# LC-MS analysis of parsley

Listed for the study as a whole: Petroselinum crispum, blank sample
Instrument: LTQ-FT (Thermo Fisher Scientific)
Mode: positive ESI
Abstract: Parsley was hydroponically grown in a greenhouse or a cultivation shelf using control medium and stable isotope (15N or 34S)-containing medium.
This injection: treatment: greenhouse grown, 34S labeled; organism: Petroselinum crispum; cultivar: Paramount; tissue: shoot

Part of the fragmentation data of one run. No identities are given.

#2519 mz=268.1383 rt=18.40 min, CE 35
++++ [50-100%]: [136.021, 250.061, 250.956]
+++ [20-50%]: [88.982, 134.958, 151.069, 233.074]
++ [5-20%]: [168.160, 180.042, 182.130, 222.007, 223.022, 239.974, 259.117]

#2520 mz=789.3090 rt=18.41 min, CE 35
++++ [50-100%]: [449.099, 597.010]

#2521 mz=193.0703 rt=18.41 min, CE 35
++++ [50-100%]: [177.081]
+++ [20-50%]: [176.178]
++ [5-20%]: [133.060, 135.082, 147.885, 163.094, 166.126, 179.056]
+ [0-5%]: [143.915, 149.108, 152.124, 162.051, 164.177, 175.093]

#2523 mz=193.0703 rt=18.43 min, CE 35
++++ [50-100%]: [146.847]
+++ [20-50%]: [156.849, 174.928]
++ [5-20%]: [129.019, 164.992]
+ [0-5%]: [87.004, 135.020, 137.035, 138.955, 147.956, 149.051, 151.032, 162.979, 176.089]

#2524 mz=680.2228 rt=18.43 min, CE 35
++++ [50-100%]: [364.979, 662.753]
+++ [20-50%]: [299.139, 307.032, 363.998, 453.033, 471.103, 488.277, 659.325, 661.853]
++ [5-20%]: [254.753, 454.687, 514.340, 545.982]

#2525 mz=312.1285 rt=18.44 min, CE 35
++++ [50-100%]: [183.052]
+++ [20-50%]: [130.008, 270.904]
++ [5-20%]: [147.141, 164.946, 294.261, 295.175]
+ [0-5%]: [99.031, 181.061, 218.068, 258.770, 266.186, 267.326, 284.121]

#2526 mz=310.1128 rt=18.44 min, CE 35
++++ [50-100%]: [180.959]
+++ [20-50%]: [164.004]
++ [5-20%]: [129.933, 235.090, 292.072]
+ [0-5%]: [117.946, 145.976, 178.972, 274.114, 293.069]

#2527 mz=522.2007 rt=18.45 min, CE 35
++++ [50-100%]: [325.027, 392.819]
+++ [20-50%]: [144.882, 324.299, 345.063, 486.523]
++ [5-20%]: [283.141, 328.008, 375.018, 458.493, 476.056, 478.176, 505.347]

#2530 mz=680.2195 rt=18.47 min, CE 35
++++ [50-100%]: [298.877, 662.010, 662.830]
+++ [20-50%]: [364.210, 364.967, 472.213, 503.581, 581.855]
++ [5-20%]: [281.151, 305.011, 307.051, 434.978, 505.872, 645.107]

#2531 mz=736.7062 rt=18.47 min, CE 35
++++ [50-100%]: [321.197, 560.261, 602.077, 646.090]
+++ [20-50%]: [320.137, 559.166]

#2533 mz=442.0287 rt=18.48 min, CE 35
++++ [50-100%]: [312.995, 424.128]
+++ [20-50%]: [276.990, 397.834]
++ [5-20%]: [218.124, 319.721, 327.172, 347.878, 354.179, 363.335, 367.957, 383.146, 400.954, 405.051]

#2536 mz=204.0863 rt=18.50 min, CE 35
++++ [50-100%]: [59.966, 113.966, 125.973, 168.052, 186.013]
+++ [20-50%]: [137.936, 143.999, 144.956, 156.080]
++ [5-20%]: [85.038, 95.897, 150.041, 157.945, 187.006]

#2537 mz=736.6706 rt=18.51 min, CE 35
++++ [50-100%]: [718.224]

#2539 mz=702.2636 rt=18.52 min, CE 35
++++ [50-100%]: [491.718, 537.076, 640.613, 685.199]

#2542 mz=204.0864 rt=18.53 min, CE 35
++++ [50-100%]: [59.953, 113.907, 144.980, 167.955, 185.993]
+++ [20-50%]: [126.013, 137.973, 144.060, 155.985, 187.034]
++ [5-20%]: [85.023, 95.956, 157.996, 162.054]

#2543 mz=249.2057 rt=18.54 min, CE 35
++++ [50-100%]: [172.948]
+++ [20-50%]: [114.925, 231.018]
++ [5-20%]: [100.905, 116.920, 175.019]
+ [0-5%]: [158.955, 161.042, 188.909, 190.866, 193.017, 203.174, 204.079, 232.102]

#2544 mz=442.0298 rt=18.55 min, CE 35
++++ [50-100%]: [313.182, 354.163, 397.855, 424.108, 425.269]
+++ [20-50%]: [182.037, 276.217, 300.968, 350.063, 351.149, 369.059]
++ [5-20%]: [231.089, 338.939, 380.127]

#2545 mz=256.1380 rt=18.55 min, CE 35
++++ [50-100%]: [123.984]
+++ [20-50%]: [212.088, 238.138]
++ [5-20%]: [130.133, 155.099, 196.155, 210.130, 228.109, 239.051]
+ [0-5%]: [97.081, 113.989, 191.113, 214.155, 220.124]

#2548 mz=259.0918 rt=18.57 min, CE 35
++++ [50-100%]: [129.926]
+ [0-5%]: [83.990, 184.989, 241.096]

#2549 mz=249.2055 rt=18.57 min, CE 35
++++ [50-100%]: [172.949]
+++ [20-50%]: [115.015, 230.953]
++ [5-20%]: [116.912, 174.908, 189.001, 203.009, 204.060, 231.996]
+ [0-5%]: [100.967, 160.127, 168.062, 193.127, 220.966]

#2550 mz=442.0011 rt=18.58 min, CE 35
++++ [50-100%]: [351.331, 423.142, 424.088]
+++ [20-50%]: [313.046, 367.966]
++ [5-20%]: [181.903, 255.304, 330.994, 359.953, 382.262, 396.130, 405.336, 406.045, 412.179]

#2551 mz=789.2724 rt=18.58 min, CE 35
++++ [50-100%]: [527.798, 753.513]

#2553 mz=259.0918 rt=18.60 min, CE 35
++++ [50-100%]: [129.917]
+ [0-5%]: [84.005, 185.020, 241.029]

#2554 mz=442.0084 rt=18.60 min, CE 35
++++ [50-100%]: [313.098, 354.031, 401.047, 423.269, 424.112]
+++ [20-50%]: [146.051, 177.078, 308.097, 312.346, 318.265, 350.340, 396.212]
++ [5-20%]: [267.064, 405.949]

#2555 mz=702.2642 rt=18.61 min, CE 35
++++ [50-100%]: [536.354]
+++ [20-50%]: [483.178, 525.865, 535.309, 568.178, 656.109]

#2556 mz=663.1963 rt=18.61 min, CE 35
++++ [50-100%]: [480.924, 501.026, 603.003]
+++ [20-50%]: [362.969, 421.314, 483.213, 554.822, 607.237]
++ [5-20%]: [393.185]

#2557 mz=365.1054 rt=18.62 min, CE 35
++++ [50-100%]: [185.062, 203.087]
+++ [20-50%]: [305.035, 347.046]
++ [5-20%]: [272.967, 318.977, 335.008]
+ [0-5%]: [188.877, 212.789, 217.184, 236.249, 249.238, 301.140, 303.070]

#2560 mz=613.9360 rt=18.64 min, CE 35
++++ [50-100%]: [358.072, 408.389, 419.289]

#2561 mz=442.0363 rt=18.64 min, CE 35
++++ [50-100%]: [353.820, 425.400]
+++ [20-50%]: [287.750, 312.725, 330.682, 367.884, 396.021, 424.096]
++ [5-20%]: [154.046, 309.049, 347.055, 383.288, 383.959, 397.928]

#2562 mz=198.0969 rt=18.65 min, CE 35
++++ [50-100%]: [82.933, 97.060, 107.005, 121.077, 180.019]
+++ [20-50%]: [68.958, 81.005, 92.990, 94.969, 100.025, 110.995, 114.020, 128.018, 163.084]
